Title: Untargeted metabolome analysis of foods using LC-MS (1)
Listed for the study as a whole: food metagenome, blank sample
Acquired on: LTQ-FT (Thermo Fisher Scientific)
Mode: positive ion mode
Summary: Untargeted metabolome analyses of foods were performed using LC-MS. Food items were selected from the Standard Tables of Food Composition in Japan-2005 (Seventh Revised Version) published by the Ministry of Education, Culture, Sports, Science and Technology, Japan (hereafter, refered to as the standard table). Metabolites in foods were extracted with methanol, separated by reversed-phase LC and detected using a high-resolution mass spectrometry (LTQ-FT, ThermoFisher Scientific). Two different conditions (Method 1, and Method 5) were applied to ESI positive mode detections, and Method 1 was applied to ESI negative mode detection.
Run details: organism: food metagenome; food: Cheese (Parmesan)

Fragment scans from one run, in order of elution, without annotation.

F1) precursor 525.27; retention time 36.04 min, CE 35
big peaks (> 30 %)	263.18	244.14
small peaks (≤ 10 %)	478.68	506.62	355.03	515.93	227.24	507.43	515.26	439.36

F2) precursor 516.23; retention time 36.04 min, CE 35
big peaks (> 30 %)	263.17	477.57	504.50	457.89	506.90	376.53
mid-size peaks (10–30 %)	270.18	472.17	362.85	244.20

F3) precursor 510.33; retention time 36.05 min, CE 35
big peaks (> 30 %)	213.15	214.13
mid-size peaks (10–30 %)	313.27	312.25
small peaks (≤ 10 %)	396.33	482.48	481.32	431.98

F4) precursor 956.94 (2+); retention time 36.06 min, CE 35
big peaks (> 30 %)	1909.44	1856.99	1901.16
mid-size peaks (10–30 %)	942.52
small peaks (≤ 10 %)	1898.34	1064.65	1843.77	1871.71	1913.52	1877.26

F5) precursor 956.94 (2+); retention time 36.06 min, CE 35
big peaks (> 30 %)	1831.48	1901.79	1882.26	1168.59	730.24	1892.45	1887.59
mid-size peaks (10–30 %)	1891.65	1621.87	1330.61

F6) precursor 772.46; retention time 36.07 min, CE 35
big peaks (> 30 %)	747.58	681.65	734.18	755.99	726.02	760.92
mid-size peaks (10–30 %)	510.22	738.30	625.74	752.79

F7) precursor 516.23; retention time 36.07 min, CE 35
big peaks (> 30 %)	506.57	263.18
mid-size peaks (10–30 %)	392.39	362.18	244.04	498.71	497.27	490.86	495.03	487.24

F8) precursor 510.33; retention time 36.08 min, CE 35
big peaks (> 30 %)	213.09
mid-size peaks (10–30 %)	214.15	312.22
small peaks (≤ 10 %)	313.23	395.21	396.39

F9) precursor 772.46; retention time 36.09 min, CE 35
big peaks (> 30 %)	744.61	758.04	510.21	745.37	747.99
mid-size peaks (10–30 %)	755.55	403.31	563.47	742.60	423.49

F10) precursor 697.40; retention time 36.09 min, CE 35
big peaks (> 30 %)	454.25	482.29	528.29
mid-size peaks (10–30 %)	355.24	354.31	326.18	455.32	680.30
small peaks (≤ 10 %)	523.39	464.23

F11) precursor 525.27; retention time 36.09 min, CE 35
big peaks (> 30 %)	263.14
mid-size peaks (10–30 %)	244.15
small peaks (≤ 10 %)	478.84	507.42	226.20	378.87	514.46	506.52	510.45	461.97

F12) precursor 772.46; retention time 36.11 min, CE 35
big peaks (> 30 %)	510.37	725.20	751.82	759.16	734.59	740.90	735.78	700.16	417.33
mid-size peaks (10–30 %)	761.55

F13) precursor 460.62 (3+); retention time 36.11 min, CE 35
big peaks (> 30 %)	405.97
mid-size peaks (10–30 %)	810.58	626.69	550.41	570.52	713.55	553.59	552.64	415.96	263.17

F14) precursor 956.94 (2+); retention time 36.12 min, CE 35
big peaks (> 30 %)	1828.09	811.74	1169.52	1460.72
mid-size peaks (10–30 %)	1847.54	966.30	1714.96	1813.18	1905.26	1880.90

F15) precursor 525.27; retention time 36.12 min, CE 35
big peaks (> 30 %)	263.09
mid-size peaks (10–30 %)	244.16
small peaks (≤ 10 %)	507.37	478.92	506.39	440.08	357.30	379.26	405.88	514.44

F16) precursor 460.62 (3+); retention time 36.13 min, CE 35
big peaks (> 30 %)	405.98	810.54
mid-size peaks (10–30 %)	626.64	550.54	713.49	553.43	407.30	570.45	551.56	631.72

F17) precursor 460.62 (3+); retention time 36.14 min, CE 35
big peaks (> 30 %)	405.84	406.48
mid-size peaks (10–30 %)	810.60	626.63	553.49	550.43	570.51	552.53	407.54	713.46

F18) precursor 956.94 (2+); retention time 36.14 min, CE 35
big peaks (> 30 %)	1905.42	1899.31	966.35	1460.50	1913.15	730.97	811.16	1168.47	1330.54	1622.54

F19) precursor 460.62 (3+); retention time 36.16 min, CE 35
big peaks (> 30 %)	405.96
mid-size peaks (10–30 %)	626.60	550.53	810.56	570.52	553.46	713.59	407.48	552.51
small peaks (≤ 10 %)	811.53

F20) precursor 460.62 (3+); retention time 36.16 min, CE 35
big peaks (> 30 %)	406.00
mid-size peaks (10–30 %)	550.41	810.61	626.72	407.06	570.43	553.41	415.99	713.53	263.32

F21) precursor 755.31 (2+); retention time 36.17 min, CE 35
big peaks (> 30 %)	1218.38
mid-size peaks (10–30 %)	1056.21	528.42
small peaks (≤ 10 %)	510.19	938.28	292.19	609.70	639.78	765.40	600.75

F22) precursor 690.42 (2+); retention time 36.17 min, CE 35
big peaks (> 30 %)	810.51	923.58	811.52	681.76
mid-size peaks (10–30 %)	552.46	570.54	626.69	1022.66	924.54	576.13

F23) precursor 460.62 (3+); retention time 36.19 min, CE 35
big peaks (> 30 %)	406.01
mid-size peaks (10–30 %)	626.71	550.48	810.56	570.48	407.50	553.45	713.50	552.56	416.06

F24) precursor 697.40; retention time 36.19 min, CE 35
big peaks (> 30 %)	454.24
mid-size peaks (10–30 %)	355.40	326.12	354.28	523.33	298.17	680.44	372.26
small peaks (≤ 10 %)	679.24	343.21

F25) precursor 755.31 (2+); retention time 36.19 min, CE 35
big peaks (> 30 %)	1218.56	1056.22	528.65
mid-size peaks (10–30 %)	510.34	609.58	539.32	523.40	863.34
small peaks (≤ 10 %)	1217.94	690.36

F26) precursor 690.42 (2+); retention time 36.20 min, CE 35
big peaks (> 30 %)	810.56	923.62	811.60	681.70	552.45
mid-size peaks (10–30 %)	1022.65	626.73	570.50	924.73	576.16

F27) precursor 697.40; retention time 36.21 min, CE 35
big peaks (> 30 %)	454.34
mid-size peaks (10–30 %)	355.35	326.05	354.28	298.28	372.38	523.35	680.42
small peaks (≤ 10 %)	679.38	505.42

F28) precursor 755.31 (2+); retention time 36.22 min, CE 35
big peaks (> 30 %)	1218.37	528.56	736.82
mid-size peaks (10–30 %)	539.35	510.28	879.04	1056.39	907.32	826.43	737.49

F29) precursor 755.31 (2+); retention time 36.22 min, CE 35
big peaks (> 30 %)	1218.31	1056.37	609.65
mid-size peaks (10–30 %)	274.16	292.10	528.66
small peaks (≤ 10 %)	765.31	562.27	927.39	1217.71

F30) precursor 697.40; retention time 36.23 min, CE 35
big peaks (> 30 %)	454.24
mid-size peaks (10–30 %)	355.22	455.26	354.28	326.12	372.33	298.24	482.28	528.50	680.46

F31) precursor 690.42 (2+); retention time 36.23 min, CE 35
big peaks (> 30 %)	810.52	923.69
mid-size peaks (10–30 %)	811.66	1022.67	681.54	552.52	626.78	570.49	924.65	682.26

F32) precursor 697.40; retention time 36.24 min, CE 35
big peaks (> 30 %)	454.24
mid-size peaks (10–30 %)	326.14	355.31	354.24	298.16	523.39
small peaks (≤ 10 %)	372.24	680.54	679.53	662.39

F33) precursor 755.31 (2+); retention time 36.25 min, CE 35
big peaks (> 30 %)	1218.32	1056.29
mid-size peaks (10–30 %)	609.63	528.73	292.03	274.10	765.28	927.23
small peaks (≤ 10 %)	948.23	562.24

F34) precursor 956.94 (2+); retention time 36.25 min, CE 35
big peaks (> 30 %)	1880.15
mid-size peaks (10–30 %)	1878.43	1912.07	1169.68	1460.68	1331.57	966.66	1168.59	665.90	1622.80

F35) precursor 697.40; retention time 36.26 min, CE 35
big peaks (> 30 %)	454.24	355.26
mid-size peaks (10–30 %)	455.32	326.11	354.25	482.34	372.30	523.40	298.25	680.46

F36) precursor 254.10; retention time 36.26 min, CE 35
big peaks (> 30 %)	208.02	235.95
small peaks (≤ 10 %)	182.07

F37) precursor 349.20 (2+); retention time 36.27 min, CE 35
big peaks (> 30 %)	540.36	523.36	340.92	158.08	485.36
mid-size peaks (10–30 %)	541.49	196.11
small peaks (≤ 10 %)	524.35	372.32	486.37

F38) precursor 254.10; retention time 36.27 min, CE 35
big peaks (> 30 %)	208.02	235.99
small peaks (≤ 10 %)	182.08

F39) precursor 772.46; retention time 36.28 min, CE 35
big peaks (> 30 %)	752.48	735.32	744.68	722.78	761.95	605.52
mid-size peaks (10–30 %)	742.72	751.34	750.69	516.30

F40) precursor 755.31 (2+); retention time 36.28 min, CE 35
big peaks (> 30 %)	1218.29	1056.41	609.73
mid-size peaks (10–30 %)	292.07	274.15	528.79	658.42
small peaks (≤ 10 %)	765.39	1219.66	1057.45

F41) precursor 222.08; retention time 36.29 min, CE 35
big peaks (> 30 %)	203.96
mid-size peaks (10–30 %)	176.01	174.02
small peaks (≤ 10 %)	150.12

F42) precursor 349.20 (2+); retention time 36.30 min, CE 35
big peaks (> 30 %)	540.34	340.90	523.34	158.01	485.34
mid-size peaks (10–30 %)	541.35
small peaks (≤ 10 %)	524.40	327.87	372.26	326.22

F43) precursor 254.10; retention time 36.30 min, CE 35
big peaks (> 30 %)	208.03	236.00
small peaks (≤ 10 %)	182.04

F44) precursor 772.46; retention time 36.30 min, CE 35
big peaks (> 30 %)	732.02	510.97	599.49	516.37	701.04	755.20	751.73	610.28	454.51	692.51

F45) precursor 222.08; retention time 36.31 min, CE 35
big peaks (> 30 %)	203.92
mid-size peaks (10–30 %)	175.97	174.05
small peaks (≤ 10 %)	150.05

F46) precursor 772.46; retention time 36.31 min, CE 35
big peaks (> 30 %)	763.97	758.43	388.89	759.10	521.37	761.89	686.26	512.47	647.09
mid-size peaks (10–30 %)	751.95

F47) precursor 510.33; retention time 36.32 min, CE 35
big peaks (> 30 %)	213.06
mid-size peaks (10–30 %)	312.26
small peaks (≤ 10 %)	395.22	197.09

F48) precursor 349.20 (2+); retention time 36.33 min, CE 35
big peaks (> 30 %)	540.34	523.36	340.89	157.99	485.43
mid-size peaks (10–30 %)	541.42
small peaks (≤ 10 %)	524.44	372.35	327.73	196.00

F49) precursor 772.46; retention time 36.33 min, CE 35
big peaks (> 30 %)	748.98	758.40	760.99	743.03
mid-size peaks (10–30 %)	745.50	516.49	759.61	672.27	599.22	559.48

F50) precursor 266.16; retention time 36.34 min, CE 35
big peaks (> 30 %)	167.08	166.02
mid-size peaks (10–30 %)	248.00	220.13
small peaks (≤ 10 %)	237.72	119.95	120.85	249.21	130.14	118.92

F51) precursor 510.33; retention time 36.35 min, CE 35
big peaks (> 30 %)	213.09
mid-size peaks (10–30 %)	312.24
small peaks (≤ 10 %)	395.25	196.99

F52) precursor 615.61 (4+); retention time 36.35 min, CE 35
big peaks (> 30 %)	550.90	810.50	825.88	405.93	545.25	778.48	583.57
mid-size peaks (10–30 %)	811.61	551.58	739.28

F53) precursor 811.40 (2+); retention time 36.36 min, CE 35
big peaks (> 30 %)	1330.61	665.90	965.65	1168.74	516.40	680.08	774.48	1087.66	548.28
mid-size peaks (10–30 %)	796.72

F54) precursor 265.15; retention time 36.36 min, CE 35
big peaks (> 30 %)	167.00	165.98
mid-size peaks (10–30 %)	220.22	248.02
small peaks (≤ 10 %)	237.77	219.49	236.91

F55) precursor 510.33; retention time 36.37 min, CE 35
big peaks (> 30 %)	213.15
mid-size peaks (10–30 %)	312.22
small peaks (≤ 10 %)	395.22	197.06

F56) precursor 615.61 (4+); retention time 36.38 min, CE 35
big peaks (> 30 %)	778.29	550.87	825.83	810.57	406.00	545.29	811.62	1973.14
mid-size peaks (10–30 %)	551.60	1970.54

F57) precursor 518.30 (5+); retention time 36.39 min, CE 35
big peaks (> 30 %)	587.94	405.93	441.27	434.30	506.32
mid-size peaks (10–30 %)	583.97	1972.78	465.52	550.47	810.64

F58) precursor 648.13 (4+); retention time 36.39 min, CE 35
big peaks (> 30 %)	587.96
mid-size peaks (10–30 %)	1987.48	810.56	881.81	881.00	1999.26	405.82	778.15	811.57
small peaks (≤ 10 %)	1990.39

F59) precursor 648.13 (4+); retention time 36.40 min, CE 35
big peaks (> 30 %)	1986.77	587.97
mid-size peaks (10–30 %)	810.58	406.01	881.01	881.74	778.21	811.63	1976.32
small peaks (≤ 10 %)	1973.43

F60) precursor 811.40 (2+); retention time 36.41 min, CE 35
big peaks (> 30 %)	793.03	863.60	697.52	516.43	898.53	794.55	769.52	549.35	656.82	782.84
